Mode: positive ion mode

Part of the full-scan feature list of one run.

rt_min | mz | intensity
15.25 | 830.504 | 2.8e1
15.25 | 542.204 | 1.6e1
15.25 | 565.554 | 1.2e1
15.26 | 574.534 | 2.9e1
15.26 | 608.612 | 2.3e1
15.26 | 553.556 | 1.4e1
15.26 | 535.508 | 1.4e1
15.26 | 165.992 | 5.5e1
15.26 | 467.285 | 3.2e1
15.26 | 582.611 | 2.0e1
15.26 | 621.619 | 1.6e1
15.27 | 142.994 | 3.6e1
15.27 | 485.282 | 3.3e1
15.27 | 256.919 | 2.0e1
15.27 | 258.881 | 1.8e1
15.28 | 538.206 | 2.3e1
15.28 | 124.967 | 1.8e1
15.28 | 547.488 | 1.5e1
15.28 | 607.597 | 1.4e1
15.28 | 304.905 | 1.3e1
15.29 | 580.587 | 2.7e1
15.29 | 592.587 | 2.4e1
15.29 | 103.959 | 2.1e1
15.29 | 523.505 | 1.7e1
15.29 | 969.547 | 1.1e1
15.30 | 114.015 | 2.8e1
15.30 | 300.979 | 2.2e1
15.30 | 505.252 | 2.0e1
15.30 | 511.497 | 1.7e1
15.30 | 101.967 | 1.6e1
15.30 | 295.906 | 1.3e1
15.30 | 746.547 | 1.1e1
15.31 | 524.511 | 3.2e1
15.31 | 109.520 | 1.8e1
15.31 | 506.476 | 1.8e1
15.31 | 147.948 | 1.2e1
15.31 | 284.911 | 3.5e1
15.31 | 576.554 | 3.2e1
15.31 | 338.345 | 3.0e1
15.31 | 540.204 | 2.0e1
15.31 | 109.022 | 1.8e1
15.31 | 125.974 | 1.6e1
15.31 | 128.957 | 1.3e1
15.32 | 241.889 | 5.2e1
15.32 | 522.495 | 4.2e1
15.32 | 546.502 | 2.8e1
15.32 | 313.903 | 2.0e1
15.33 | 564.545 | 3.1e1
15.33 | 142.963 | 1.5e1
15.33 | 544.481 | 1.5e1
15.34 | 140.961 | 3.8e1
15.34 | 580.576 | 3.0e1
15.34 | 512.520 | 2.3e1
15.34 | 494.468 | 2.2e1
15.34 | 122.967 | 1.8e1
15.34 | 674.653 | 1.7e1
15.34 | 113.513 | 1.4e1
15.35 | 441.327 | 5.7e1
15.35 | 582.211 | 3.4e1
15.35 | 871.491 | 1.6e1
15.35 | 112.084 | 1.6e1
15.35 | 128.948 | 1.3e1
15.35 | 928.249 | 1.3e1
15.36 | 241.885 | 5.1e1
15.36 | 142.989 | 4.4e1
15.36 | 829.520 | 2.3e1
15.36 | 715.192 | 2.1e1
15.36 | 185.994 | 2.0e1
15.36 | 511.514 | 1.6e1
15.36 | 605.603 | 9.1e0
15.37 | 534.495 | 2.7e1
15.37 | 539.207 | 5.6e1
15.37 | 601.428 | 4.4e1
15.37 | 154.968 | 2.9e1
15.37 | 574.535 | 2.7e1
15.37 | 538.195 | 2.3e1
15.37 | 615.256 | 2.3e1
15.37 | 632.591 | 2.0e1
15.38 | 616.427 | 4.9e1
15.38 | 633.416 | 4.5e1
15.38 | 550.533 | 4.4e1
15.38 | 284.906 | 3.2e1
15.38 | 568.590 | 2.1e1
15.38 | 183.970 | 1.8e1
15.38 | 547.504 | 1.1e1
15.39 | 450.383 | 1.3e1
15.40 | 578.571 | 3.3e1
15.40 | 338.340 | 3.1e1
15.40 | 109.521 | 1.7e1
15.41 | 453.783 | 3.8e1
15.41 | 562.541 | 3.4e1
15.41 | 588.554 | 3.3e1
15.41 | 508.477 | 2.8e1
15.41 | 508.281 | 2.7e1
15.41 | 110.520 | 2.4e1
15.41 | 539.538 | 1.7e1
15.41 | 509.497 | 1.3e1
15.42 | 117.961 | 2.7e1
15.42 | 622.628 | 2.7e1
15.42 | 561.513 | 1.6e1
15.42 | 241.889 | 5.5e1
15.42 | 564.551 | 5.2e1
15.42 | 541.202 | 4.6e1
15.42 | 536.519 | 3.8e1
15.42 | 522.503 | 3.6e1
15.42 | 467.277 | 2.9e1
15.42 | 137.970 | 2.3e1
15.43 | 591.258 | 5.1e1
15.43 | 580.203 | 2.3e1
15.43 | 610.633 | 1.9e1
15.43 | 501.372 | 1.5e1
15.43 | 454.443 | 1.0e1
15.44 | 524.511 | 3.7e1
15.44 | 287.893 | 1.9e1
15.45 | 158.965 | 3.8e1
15.45 | 140.962 | 3.2e1
15.45 | 594.581 | 2.7e1
15.45 | 528.547 | 2.1e1
15.45 | 413.328 | 2.0e1
15.45 | 664.676 | 2.0e1
15.45 | 401.285 | 1.8e1
15.45 | 228.206 | 1.2e1
15.46 | 146.980 | 3.5e1
15.46 | 606.600 | 3.4e1
15.46 | 182.191 | 2.1e1
15.46 | 100.961 | 1.8e1
15.46 | 528.414 | 1.4e1
15.47 | 636.648 | 2.7e1
15.47 | 534.506 | 2.3e1
15.47 | 156.990 | 2.0e1
15.48 | 588.542 | 2.8e1
15.48 | 183.972 | 2.3e1
15.48 | 142.964 | 1.9e1
15.48 | 927.237 | 1.7e1
15.48 | 302.984 | 1.5e1
15.48 | 686.660 | 1.3e1
15.48 | 642.589 | 1.3e1
15.48 | 185.990 | 1.2e1
15.48 | 163.992 | 3.8e1
15.48 | 154.984 | 3.1e1
15.48 | 245.883 | 3.0e1
15.48 | 300.899 | 2.7e1
15.48 | 734.445 | 2.1e1
15.48 | 518.474 | 2.0e1
15.48 | 282.919 | 1.9e1
15.48 | 579.566 | 1.9e1
15.48 | 609.614 | 1.6e1
15.48 | 246.871 | 1.3e1
15.48 | 647.642 | 1.2e1
15.49 | 137.967 | 3.3e1
15.49 | 616.605 | 2.3e1
15.49 | 715.204 | 2.2e1
15.49 | 302.897 | 1.9e1
15.50 | 145.957 | 4.3e1
15.50 | 510.505 | 3.4e1
15.50 | 634.640 | 2.2e1
15.50 | 541.557 | 2.0e1
15.50 | 242.885 | 1.1e1
15.51 | 552.546 | 4.5e1
15.51 | 562.538 | 3.6e1
15.51 | 601.436 | 2.3e1
15.51 | 313.904 | 2.2e1
15.51 | 586.531 | 1.8e1
15.51 | 660.623 | 1.6e1
15.51 | 495.469 | 1.3e1
15.52 | 539.202 | 4.1e1
15.52 | 591.564 | 2.2e1
15.52 | 511.501 | 1.8e1
15.52 | 445.304 | 1.5e1
15.52 | 440.342 | 9.1e0
15.52 | 654.588 | 9.1e0
15.53 | 540.543 | 3.3e1
15.53 | 574.541 | 2.8e1
15.53 | 537.528 | 1.9e1
15.53 | 504.449 | 1.0e1
15.53 | 100.014 | 6.0e1
15.53 | 620.602 | 3.2e1
15.53 | 615.419 | 1.5e1
15.54 | 243.887 | 5.2e1
15.54 | 338.347 | 4.2e1
15.54 | 146.983 | 3.6e1
15.54 | 576.546 | 3.6e1
15.54 | 603.572 | 1.6e1
15.54 | 128.956 | 1.4e1
15.54 | 573.530 | 1.1e1
15.55 | 186.976 | 6.2e1
15.55 | 423.315 | 5.6e1
15.55 | 526.531 | 2.8e1
15.55 | 624.640 | 2.1e1
15.55 | 549.515 | 2.0e1
15.55 | 514.539 | 1.7e1
15.56 | 138.979 | 4.2e1
15.56 | 539.211 | 3.5e1
15.56 | 674.657 | 2.5e1
15.56 | 110.522 | 2.3e1
15.56 | 485.289 | 1.9e1
15.56 | 688.682 | 1.5e1
15.57 | 567.560 | 2.3e1
15.57 | 621.614 | 1.7e1
15.58 | 100.013 | 5.2e1
